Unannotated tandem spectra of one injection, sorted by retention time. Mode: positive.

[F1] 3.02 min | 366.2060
[(111.014, 89) / (120.053, 67) / (133.103, 55) / (139.150, 59) / (145.102, 58) / (146.976, 52) / (149.056, 65) / (163.070, 50) / (196.128, 70) / (204.089, 55) / (219.092, 50) / (236.138, 50) / (237.106, 67) / (254.064, 58) / (262.054, 55) / (278.135, 76) / (283.119, 50) / (292.070, 68) / (293.149, 70) / (306.865, 50) / (307.933, 100) / (313.144, 64) / (325.165, 50) / (338.199, 56) / (343.147, 74) / (347.259, 55) / (363.204, 82) / (364.666, 68)]

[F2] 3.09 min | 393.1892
[(149.024, 100) / (150.029, 37) / (151.016, 29) / (155.091, 40) / (160.062, 37) / (167.044, 32) / (173.080, 27) / (174.072, 43) / (194.159, 31) / (204.132, 29) / (219.097, 30) / (223.084, 37) / (235.121, 31) / (242.146, 32) / (247.133, 27) / (260.149, 47) / (263.102, 32) / (277.116, 29) / (279.028, 30) / (296.152, 37) / (311.091, 42) / (314.191, 27) / (358.942, 38) / (382.125, 27) / (388.971, 37) / (391.125, 31) / (391.168, 29) / (391.212, 37)]

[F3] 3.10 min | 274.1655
[(113.094, 79) / (158.069, 81) / (197.043, 95) / (202.993, 93) / (216.961, 62) / (219.024, 78) / (219.121, 100) / (227.989, 47) / (231.022, 43) / (233.090, 79) / (239.157, 62) / (240.020, 69) / (240.115, 40) / (254.000, 71) / (256.216, 72) / (256.968, 62) / (258.249, 57)]

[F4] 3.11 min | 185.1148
[(95.009, 12) / (97.963, 14) / (100.090, 11) / (101.965, 9) / (118.943, 18) / (130.967, 8) / (140.038, 14) / (141.972, 16) / (143.992, 14) / (145.930, 15) / (167.087, 16) / (169.134, 13) / (170.025, 14) / (176.028, 12) / (185.115, 100)]

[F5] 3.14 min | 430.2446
[(91.091, 24) / (116.076, 33) / (120.081, 32) / (123.117, 27) / (159.068, 34) / (181.049, 25) / (200.060, 39) / (215.127, 31) / (216.127, 27) / (217.093, 27) / (217.122, 29) / (218.127, 32) / (227.064, 25) / (244.119, 32) / (249.152, 28) / (263.060, 34) / (285.024, 43) / (321.044, 39) / (333.199, 28) / (343.228, 30) / (358.768, 41) / (369.214, 27) / (372.107, 26) / (374.348, 39) / (388.108, 27) / (421.775, 37) / (428.147, 27) / (430.243, 100)]

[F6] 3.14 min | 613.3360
[(166.006, 30) / (205.160, 27) / (223.096, 32) / (283.122, 27) / (303.055, 25) / (349.204, 25) / (357.875, 38) / (367.201, 24) / (375.181, 27) / (385.243, 27) / (502.136, 32) / (524.241, 26) / (525.769, 30) / (536.949, 33) / (551.429, 31) / (564.631, 32) / (565.483, 39) / (578.491, 38) / (587.111, 35) / (590.124, 35) / (592.796, 25) / (592.985, 31) / (598.430, 41) / (609.627, 45) / (611.087, 27) / (611.294, 27) / (611.618, 37) / (613.340, 100)]

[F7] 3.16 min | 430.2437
[(115.038, 23) / (124.117, 10) / (147.012, 14) / (159.094, 11) / (166.163, 10) / (187.141, 12) / (205.191, 12) / (211.097, 18) / (214.054, 11) / (216.125, 31) / (217.127, 19) / (228.178, 11) / (245.200, 13) / (267.148, 10) / (280.060, 10) / (283.169, 11) / (284.826, 11) / (306.694, 24) / (333.087, 11) / (342.841, 16) / (346.195, 12) / (385.935, 13) / (388.944, 11) / (400.968, 14) / (422.045, 13) / (424.949, 12) / (425.495, 17) / (430.241, 100)]

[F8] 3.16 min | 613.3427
[(145.181, 32) / (155.088, 29) / (158.074, 30) / (159.067, 30) / (172.176, 28) / (226.135, 31) / (233.077, 25) / (246.148, 26) / (248.125, 29) / (301.132, 24) / (314.858, 27) / (394.166, 26) / (435.708, 28) / (461.119, 25) / (462.214, 26) / (472.151, 29) / (509.284, 33) / (539.581, 39) / (543.564, 29) / (543.949, 26) / (547.255, 26) / (593.281, 25) / (605.232, 34) / (610.295, 34) / (611.304, 29) / (611.776, 35) / (611.830, 49) / (613.339, 100)]

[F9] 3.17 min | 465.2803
[(124.987, 85) / (138.069, 71) / (151.040, 52) / (185.110, 56) / (228.103, 41) / (242.102, 85) / (249.205, 41) / (253.170, 52) / (265.155, 84) / (304.196, 74) / (307.091, 52) / (345.714, 66) / (390.909, 71) / (392.145, 77) / (412.734, 98) / (413.211, 61) / (419.139, 87) / (433.774, 100) / (433.882, 66) / (456.123, 61) / (461.452, 84) / (462.248, 84) / (463.168, 39) / (463.215, 67) / (463.528, 89) / (463.768, 71)]

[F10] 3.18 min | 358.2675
[(98.971, 81) / (103.922, 74) / (136.077, 78) / (155.026, 69) / (159.069, 100) / (197.076, 67) / (199.179, 69) / (200.185, 87) / (208.052, 74) / (211.140, 87) / (215.071, 61) / (217.155, 72) / (224.975, 100) / (225.098, 93) / (227.175, 87) / (228.178, 87) / (232.127, 61) / (242.074, 78) / (245.181, 76) / (250.155, 89) / (263.140, 87) / (275.033, 67) / (282.102, 65) / (325.168, 70) / (337.200, 98) / (340.126, 74) / (355.747, 74) / (358.271, 94)]

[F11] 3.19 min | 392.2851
[(90.991, 33) / (110.070, 21) / (113.132, 41) / (114.863, 26) / (134.967, 20) / (149.023, 100) / (159.921, 28) / (166.044, 29) / (167.034, 37) / (167.072, 28) / (173.079, 27) / (227.179, 32) / (229.213, 34) / (245.140, 22) / (263.085, 22) / (282.048, 17) / (293.094, 28) / (297.345, 20) / (301.090, 16) / (314.208, 17) / (319.110, 25) / (342.222, 38) / (364.213, 24) / (370.845, 17) / (374.340, 32) / (389.422, 34)]

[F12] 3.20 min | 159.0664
[(95.085, 23) / (98.977, 17) / (99.044, 9) / (106.994, 26) / (111.121, 31) / (115.081, 35) / (118.989, 22) / (141.091, 22) / (159.064, 100)]

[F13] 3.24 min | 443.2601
[(120.079, 52) / (184.031, 53) / (193.157, 51) / (218.135, 43) / (225.107, 48) / (231.164, 48) / (243.048, 64) / (251.034, 44) / (261.130, 42) / (265.143, 47) / (277.122, 59) / (278.164, 49) / (283.139, 42) / (284.135, 42) / (296.214, 45) / (299.129, 51) / (329.099, 59) / (366.142, 59) / (374.133, 62) / (394.968, 43) / (403.187, 46) / (418.011, 62) / (431.229, 58) / (435.970, 64) / (436.261, 44) / (437.925, 46) / (440.260, 49) / (441.295, 100)]

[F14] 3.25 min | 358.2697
[(86.090, 22) / (121.100, 19) / (123.044, 20) / (123.119, 26) / (165.026, 23) / (177.054, 21) / (199.180, 96) / (201.194, 22) / (206.053, 18) / (207.074, 19) / (224.976, 18) / (227.179, 100) / (227.211, 18) / (228.177, 24) / (233.093, 24) / (237.093, 20) / (242.062, 19) / (242.096, 24) / (245.188, 42) / (253.186, 30) / (270.062, 33) / (301.834, 24) / (309.062, 25) / (311.386, 31) / (313.973, 18) / (318.180, 23) / (328.108, 21) / (358.271, 31)]

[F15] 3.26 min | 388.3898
[(93.068, 33) / (111.043, 30) / (123.979, 48) / (149.021, 93) / (151.043, 37) / (195.084, 46) / (208.075, 29) / (218.177, 39) / (228.151, 36) / (229.126, 42) / (241.057, 43) / (252.107, 34) / (269.154, 33) / (277.150, 32) / (279.148, 34) / (283.139, 34) / (285.169, 45) / (310.666, 33) / (315.091, 34) / (329.255, 35) / (339.683, 55) / (340.950, 34) / (349.019, 32) / (365.202, 31) / (369.180, 32) / (369.264, 40) / (386.248, 42) / (388.393, 100)]

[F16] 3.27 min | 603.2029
[(120.078, 14) / (127.151, 13) / (130.103, 12) / (144.978, 16) / (183.149, 17) / (227.058, 15) / (263.086, 12) / (266.105, 15) / (266.184, 13) / (283.176, 13) / (296.097, 14) / (304.131, 14) / (331.136, 15) / (403.139, 17) / (413.248, 12) / (414.118, 12) / (486.315, 13) / (501.254, 13) / (502.766, 12) / (545.924, 17) / (566.804, 14) / (569.276, 12) / (587.324, 12) / (589.849, 14) / (592.322, 13) / (600.477, 12) / (601.629, 14) / (603.205, 100)]

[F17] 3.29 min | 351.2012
[(124.050, 35) / (128.100, 31) / (129.054, 32) / (191.082, 46) / (191.110, 49) / (199.121, 42) / (229.063, 31) / (236.141, 49) / (237.802, 35) / (240.091, 32) / (241.063, 32) / (249.831, 37) / (258.083, 47) / (270.203, 42) / (287.007, 32) / (308.114, 34) / (309.188, 42) / (310.092, 100) / (319.096, 49) / (332.002, 32) / (333.087, 35) / (334.305, 34) / (336.109, 42) / (339.239, 49) / (349.165, 41) / (349.224, 32) / (349.280, 35) / (349.659, 35)]

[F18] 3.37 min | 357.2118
[(105.069, 31) / (113.060, 28) / (125.910, 38) / (143.088, 40) / (145.045, 25) / (147.080, 25) / (160.874, 26) / (169.010, 20) / (173.076, 28) / (189.057, 22) / (207.074, 20) / (216.115, 24) / (220.804, 24) / (223.096, 24) / (226.213, 22) / (227.016, 22) / (229.054, 18) / (250.160, 31) / (282.127, 30) / (309.864, 17) / (338.195, 29) / (339.346, 25) / (340.711, 44) / (348.276, 23) / (352.691, 48) / (354.904, 41) / (355.200, 29) / (357.215, 100)]

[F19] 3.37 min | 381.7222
[(123.079, 60) / (149.005, 67) / (176.042, 88) / (183.128, 40) / (229.114, 90) / (232.131, 61) / (255.150, 58) / (275.050, 46) / (323.291, 33) / (324.111, 52) / (324.186, 66) / (327.095, 73) / (330.166, 61) / (335.033, 40) / (339.918, 31) / (340.204, 40) / (345.159, 63) / (359.953, 52) / (364.100, 60) / (365.248, 28) / (378.210, 37) / (379.124, 100) / (379.217, 25) / (379.275, 55) / (380.066, 28) / (380.105, 69) / (380.178, 54) / (380.217, 46)]

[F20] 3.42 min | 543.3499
[(89.098, 52) / (154.091, 44) / (157.129, 47) / (181.054, 48) / (211.204, 40) / (235.026, 57) / (263.185, 39) / (342.218, 54) / (343.087, 51) / (355.128, 50) / (359.213, 44) / (385.259, 41) / (423.158, 63) / (424.473, 43) / (429.965, 51) / (479.187, 48) / (489.991, 46) / (498.464, 44) / (498.504, 49) / (507.502, 100) / (518.075, 49) / (518.633, 42) / (526.339, 41) / (532.246, 43) / (535.502, 78) / (537.904, 57) / (538.707, 61) / (541.719, 71)]

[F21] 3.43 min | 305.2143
[(113.075, 75) / (177.091, 57) / (177.134, 76) / (182.942, 67) / (220.056, 76) / (231.861, 78) / (245.150, 65) / (251.889, 49) / (257.811, 67) / (258.080, 90) / (261.937, 61) / (284.101, 71) / (302.699, 100)]

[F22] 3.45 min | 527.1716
[(101.027, 30) / (120.975, 33) / (123.946, 29) / (140.031, 39) / (154.066, 28) / (166.091, 43) / (181.050, 100) / (193.107, 30) / (195.103, 32) / (201.120, 36) / (204.126, 32) / (205.180, 36) / (229.117, 38) / (229.138, 33) / (229.928, 33) / (231.095, 27) / (251.024, 39) / (297.088, 27) / (421.232, 31) / (431.708, 37) / (441.293, 30) / (455.172, 30) / (501.160, 26) / (502.217, 33) / (510.300, 31) / (520.257, 51) / (525.189, 27) / (525.262, 30)]

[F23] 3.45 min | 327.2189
[(101.059, 32) / (111.090, 43) / (131.905, 24) / (137.070, 10) / (143.110, 24) / (209.153, 26) / (225.152, 12) / (239.237, 20) / (241.069, 24) / (257.071, 22) / (266.262, 10) / (267.273, 26) / (283.173, 22) / (285.275, 54) / (286.282, 17) / (292.077, 35) / (294.060, 42) / (299.129, 26) / (303.288, 22) / (309.058, 9) / (309.202, 27) / (311.196, 29) / (322.822, 13) / (325.194, 100)]

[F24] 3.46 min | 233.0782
[(121.069, 12) / (132.988, 9) / (151.942, 9) / (156.838, 7) / (159.064, 11) / (165.087, 11) / (167.073, 9) / (171.122, 8) / (179.987, 10) / (181.113, 3) / (182.068, 10) / (183.192, 10) / (190.967, 11) / (193.098, 5) / (194.123, 11) / (194.948, 11) / (201.036, 11) / (206.951, 7) / (216.970, 13) / (217.936, 10) / (218.768, 11) / (218.942, 12) / (230.798, 6) / (231.116, 8) / (231.180, 15) / (233.078, 100)]

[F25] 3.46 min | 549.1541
[(173.086, 18) / (174.051, 22) / (207.928, 27) / (209.081, 19) / (222.163, 24) / (248.289, 17) / (260.101, 18) / (262.153, 21) / (275.149, 18) / (290.026, 17) / (339.246, 16) / (368.205, 16) / (387.658, 20) / (423.113, 22) / (433.845, 17) / (441.192, 20) / (466.756, 22) / (494.234, 22) / (510.758, 23) / (515.027, 18) / (536.493, 21) / (540.858, 31) / (545.915, 26) / (546.664, 21) / (546.985, 22) / (547.125, 19) / (547.246, 26) / (549.159, 100)]

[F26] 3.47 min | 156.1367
[(95.046, 47) / (115.053, 100) / (126.065, 55) / (138.051, 36)]

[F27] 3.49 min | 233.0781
[(115.999, 7) / (125.092, 5) / (137.066, 8) / (149.049, 4) / (152.972, 7) / (153.011, 6) / (156.136, 5) / (159.152, 5) / (160.027, 3) / (167.070, 6) / (171.135, 7) / (179.963, 3) / (184.155, 11) / (197.121, 6) / (202.067, 6) / (204.089, 6) / (208.081, 6) / (209.954, 8) / (212.969, 5) / (217.076, 5) / (217.105, 7) / (218.938, 8) / (231.094, 5) / (231.167, 9) / (231.243, 9) / (233.078, 100)]

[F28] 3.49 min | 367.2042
[(121.102, 44) / (151.043, 46) / (165.072, 32) / (220.928, 24) / (249.108, 38) / (257.144, 40) / (257.224, 35) / (265.149, 39) / (282.982, 49) / (299.174, 32) / (300.187, 45) / (305.211, 39) / (306.157, 49) / (309.170, 35) / (323.230, 32) / (327.210, 31) / (329.215, 36) / (334.243, 33) / (336.138, 52) / (338.155, 28) / (346.254, 35) / (347.144, 42) / (347.185, 30) / (363.781, 18) / (365.139, 32) / (365.185, 100) / (365.225, 27) / (365.308, 44)]

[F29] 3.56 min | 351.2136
[(83.003, 42) / (152.003, 41) / (200.990, 34) / (204.149, 25) / (231.095, 18) / (239.059, 21) / (252.306, 28) / (277.213, 35) / (294.025, 19) / (307.241, 39) / (309.146, 21) / (319.128, 35) / (333.305, 43) / (342.230, 30) / (346.166, 32) / (349.142, 17) / (349.209, 38) / (351.217, 100)]

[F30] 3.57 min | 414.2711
[(101.007, 38) / (135.000, 50) / (172.139, 22) / (193.087, 63) / (196.099, 49) / (197.079, 49) / (277.209, 36) / (285.165, 32) / (287.125, 57) / (301.146, 34) / (305.333, 42) / (313.232, 43) / (317.200, 37) / (321.661, 42) / (323.316, 31) / (347.025, 39) / (359.259, 39) / (362.893, 37) / (392.189, 18) / (399.224, 43) / (411.934, 71) / (412.160, 44) / (414.274, 100)]

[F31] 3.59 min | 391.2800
[(119.063, 34) / (149.022, 100) / (150.024, 16) / (167.033, 27) / (168.077, 27) / (178.022, 24) / (188.067, 18) / (195.028, 21) / (209.106, 11) / (247.881, 27) / (277.199, 17) / (277.226, 24) / (279.167, 5) / (284.769, 8) / (285.922, 22) / (296.991, 32) / (309.205, 19) / (311.150, 35) / (327.109, 18) / (331.110, 16) / (333.177, 17) / (350.947, 14) / (353.237, 19) / (354.157, 8) / (367.914, 17) / (371.170, 15) / (384.228, 29) / (389.159, 24)]

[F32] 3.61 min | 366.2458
[(160.191, 50) / (168.095, 95) / (184.071, 59) / (194.112, 47) / (257.195, 62) / (267.175, 35) / (293.070, 100) / (301.951, 52) / (304.853, 32) / (305.193, 41) / (306.251, 55) / (323.231, 71) / (329.052, 53) / (333.170, 17) / (359.243, 47) / (359.911, 48) / (364.228, 47)]

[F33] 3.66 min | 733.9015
[(110.070, 40) / (120.083, 25) / (193.104, 28) / (199.059, 28) / (217.081, 31) / (233.086, 26) / (265.223, 34) / (299.153, 31) / (330.998, 31) / (331.117, 30) / (352.183, 30) / (406.093, 25) / (406.952, 36) / (516.839, 30) / (528.359, 26) / (571.314, 29) / (587.289, 25) / (602.835, 28) / (609.686, 28) / (633.037, 26) / (660.345, 34) / (695.728, 36) / (699.913, 34) / (731.060, 39) / (731.964, 37) / (732.185, 31) / (732.358, 41) / (733.909, 100)]

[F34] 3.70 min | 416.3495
[(98.099, 13) / (123.079, 13) / (145.052, 13) / (149.023, 24) / (154.868, 16) / (190.065, 14) / (195.971, 17) / (208.974, 16) / (235.098, 33) / (237.937, 13) / (243.129, 13) / (243.166, 13) / (247.086, 18) / (263.990, 15) / (264.076, 15) / (287.155, 14) / (291.210, 13) / (312.218, 16) / (335.116, 13) / (353.158, 14) / (359.157, 13) / (371.366, 15) / (378.163, 14) / (380.201, 23) / (391.168, 20) / (413.262, 20) / (414.268, 38) / (416.351, 100)]

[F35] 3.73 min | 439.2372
[(101.063, 48) / (133.020, 24) / (177.126, 37) / (215.074, 44) / (215.156, 39) / (223.057, 31) / (237.099, 40) / (239.206, 32) / (263.799, 30) / (266.073, 46) / (292.192, 44) / (296.159, 29) / (301.066, 46) / (309.173, 35) / (314.209, 27) / (317.037, 46) / (321.204, 35) / (329.154, 37) / (361.106, 43) / (365.061, 46) / (377.207, 45) / (414.782, 26) / (426.259, 38) / (428.682, 43) / (437.173, 44) / (437.219, 30) / (437.252, 100) / (437.304, 33)]

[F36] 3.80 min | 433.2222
[(75.914, 29) / (77.926, 35) / (107.047, 71) / (131.051, 41) / (133.052, 48) / (149.058, 57) / (165.092, 39) / (216.947, 40) / (227.127, 39) / (234.084, 31) / (252.968, 31) / (265.101, 42) / (267.149, 32) / (269.026, 34) / (300.131, 40) / (307.170, 92) / (308.171, 100) / (308.796, 36) / (317.115, 42) / (339.243, 35) / (357.131, 34) / (361.180, 98) / (376.929, 48) / (379.190, 61) / (430.138, 35) / (430.345, 34) / (431.369, 35) / (433.226, 34)]

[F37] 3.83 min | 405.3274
[(155.061, 49) / (181.121, 39) / (199.186, 68) / (205.083, 44) / (224.111, 39) / (226.063, 56) / (243.035, 68) / (245.109, 72) / (247.136, 54) / (249.127, 49) / (251.122, 60) / (253.110, 40) / (276.835, 79) / (281.177, 74) / (293.084, 47) / (302.124, 54) / (305.232, 49) / (311.245, 67) / (341.240, 65) / (348.198, 72) / (359.115, 67) / (367.358, 91) / (369.225, 61) / (375.196, 67) / (385.204, 100) / (387.183, 37) / (392.173, 68) / (405.325, 91)]

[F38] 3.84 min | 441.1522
[(111.050, 34) / (129.056, 36) / (184.134, 31) / (204.075, 35) / (219.985, 33) / (226.950, 35) / (232.834, 36) / (235.127, 32) / (241.134, 26) / (244.048, 30) / (291.149, 31) / (307.178, 28) / (323.828, 26) / (328.165, 23) / (341.243, 33) / (353.188, 27) / (358.210, 26) / (371.213, 29) / (383.070, 31) / (391.259, 25) / (398.143, 30) / (426.209, 34) / (426.254, 25) / (439.195, 36) / (439.208, 25) / (439.227, 38) / (439.270, 39) / (441.153, 100)]

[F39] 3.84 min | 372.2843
[(95.089, 62) / (125.056, 39) / (137.061, 48) / (160.133, 100) / (163.156, 39) / (185.175, 43) / (187.182, 34) / (209.124, 42) / (213.164, 44) / (227.175, 30) / (231.058, 40) / (238.066, 43) / (249.048, 38) / (250.158, 51) / (251.050, 53) / (257.192, 42) / (261.831, 54) / (270.258, 39) / (271.247, 34) / (296.162, 56) / (299.170, 32) / (302.224, 33) / (333.112, 44) / (336.181, 43) / (337.160, 44) / (339.210, 39) / (353.330, 42) / (355.935, 33)]

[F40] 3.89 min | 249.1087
[(84.021, 28) / (115.056, 13) / (127.074, 19) / (135.053, 35) / (161.094, 24) / (162.101, 39) / (165.066, 6) / (167.803, 29) / (171.104, 23) / (176.972, 29) / (180.926, 26) / (202.166, 18) / (212.096, 28) / (218.962, 21) / (235.175, 24) / (247.064, 24) / (247.086, 30) / (247.127, 24) / (249.108, 100)]

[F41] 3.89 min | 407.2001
[(86.075, 21) / (152.883, 9) / (162.065, 21) / (185.159, 39) / (203.126, 32) / (207.126, 32) / (223.105, 30) / (230.197, 30) / (235.136, 30) / (238.023, 37) / (249.098, 22) / (259.168, 26) / (259.242, 42) / (270.235, 31) / (273.840, 38) / (273.952, 17) / (291.179, 21) / (321.236, 35) / (325.298, 10) / (329.117, 33) / (335.178, 17) / (349.930, 30) / (404.262, 36) / (405.175, 27) / (405.275, 46) / (405.342, 56) / (407.202, 100)]

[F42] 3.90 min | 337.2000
[(158.931, 56) / (166.982, 64) / (176.118, 47) / (203.850, 43) / (221.120, 54) / (227.130, 48) / (234.084, 49) / (259.091, 39) / (266.112, 41) / (270.085, 46) / (279.234, 29) / (281.120, 49) / (300.104, 42) / (306.157, 74) / (314.202, 47) / (318.229, 12) / (321.315, 31) / (335.047, 59) / (335.135, 39) / (335.208, 61) / (337.199, 100)]

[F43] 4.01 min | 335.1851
[(117.065, 60) / (131.086, 43) / (135.120, 55) / (202.871, 30) / (207.957, 54) / (208.221, 51) / (224.018, 49) / (264.955, 40) / (266.142, 58) / (268.087, 73) / (268.263, 45) / (269.970, 40) / (277.097, 43) / (277.146, 48) / (278.895, 25) / (280.183, 64) / (285.165, 54) / (288.898, 60) / (307.123, 33) / (317.296, 40) / (318.258, 70) / (318.890, 63) / (332.905, 60) / (333.141, 52) / (333.231, 64) / (335.180, 100)]

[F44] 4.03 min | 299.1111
[(95.050, 9) / (107.088, 9) / (111.115, 11) / (141.990, 12) / (171.098, 12) / (181.049, 8) / (197.057, 14) / (215.965, 11) / (218.071, 8) / (219.086, 9) / (219.215, 10) / (223.063, 9) / (224.102, 10) / (225.160, 9) / (237.091, 10) / (239.234, 8) / (241.062, 11) / (247.189, 9) / (253.069, 9) / (257.251, 12) / (258.243, 11) / (259.264, 9) / (261.039, 9) / (279.123, 8) / (280.176, 9) / (281.136, 10) / (297.153, 21) / (299.110, 100)]

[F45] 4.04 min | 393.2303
[(126.989, 50) / (127.110, 43) / (129.960, 35) / (135.053, 52) / (149.012, 51) / (149.030, 100) / (161.094, 36) / (167.034, 63) / (179.147, 60) / (203.075, 41) / (214.144, 60) / (217.111, 38) / (219.277, 50) / (249.142, 40) / (259.117, 48) / (261.149, 47) / (271.956, 43) / (273.148, 36) / (274.944, 60) / (348.970, 33) / (368.136, 33) / (373.340, 29) / (378.275, 39) / (379.193, 46) / (389.925, 50) / (391.209, 49) / (391.247, 29) / (391.341, 38)]

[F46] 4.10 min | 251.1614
[(82.869, 5) / (111.117, 8) / (119.089, 8) / (123.041, 9) / (169.020, 8) / (169.116, 9) / (191.095, 8) / (195.137, 8) / (208.095, 10) / (220.946, 6) / (225.926, 8) / (228.960, 8) / (228.993, 7) / (230.103, 11) / (232.983, 8) / (233.117, 6) / (233.737, 9) / (235.139, 7) / (249.111, 6) / (249.141, 7) / (249.174, 7) / (251.161, 100)]

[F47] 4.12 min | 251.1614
[(123.112, 9) / (135.094, 9) / (135.113, 12) / (140.029, 9) / (157.028, 7) / (158.969, 12) / (159.969, 9) / (182.073, 11) / (191.027, 7) / (193.123, 10) / (195.098, 5) / (205.077, 12) / (205.117, 9) / (210.060, 5) / (220.000, 7) / (222.237, 11) / (227.938, 6) / (228.951, 7) / (229.039, 5) / (231.055, 9) / (233.153, 6) / (235.166, 11) / (237.115, 9) / (248.998, 9) / (249.108, 9) / (249.144, 26) / (249.221, 9) / (251.163, 100)]

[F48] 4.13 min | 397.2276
[(135.097, 50) / (144.911, 59) / (146.920, 76) / (157.028, 56) / (211.060, 94) / (219.059, 63) / (227.181, 52) / (243.122, 83) / (276.928, 61) / (292.226, 76) / (304.999, 87) / (316.152, 72) / (321.240, 80) / (334.214, 63) / (337.915, 83) / (339.899, 56) / (339.925, 46) / (351.130, 76) / (361.143, 100) / (366.165, 67) / (374.965, 57) / (375.208, 65) / (381.195, 69) / (394.213, 56) / (394.407, 57) / (395.234, 67) / (395.289, 54) / (395.344, 52)]

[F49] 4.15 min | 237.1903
[(93.068, 67) / (107.967, 77) / (121.098, 65) / (128.021, 100) / (146.060, 72) / (174.802, 61) / (181.081, 58) / (190.175, 61) / (212.961, 56) / (218.200, 61) / (235.129, 93)]

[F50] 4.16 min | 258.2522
[(130.075, 9) / (178.953, 100) / (179.163, 62) / (183.111, 24) / (201.092, 73) / (212.199, 73) / (212.244, 73) / (213.202, 53) / (239.126, 67) / (241.149, 64) / (243.150, 58) / (245.034, 53) / (258.252, 62)]

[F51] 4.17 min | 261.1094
[(132.987, 25) / (140.968, 35) / (143.925, 39) / (165.968, 40) / (172.997, 33) / (184.031, 31) / (203.033, 35) / (246.117, 30) / (251.962, 25) / (259.158, 23) / (259.258, 25) / (261.110, 100)]

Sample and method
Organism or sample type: Homo sapiens
Acquired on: maXis
Preparation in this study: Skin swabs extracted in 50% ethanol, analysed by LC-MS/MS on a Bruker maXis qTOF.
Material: facial skin swab
Time: day 1
Study: 3D molecular analysis of skin surface Time Course -man-Face. MS/MS Data
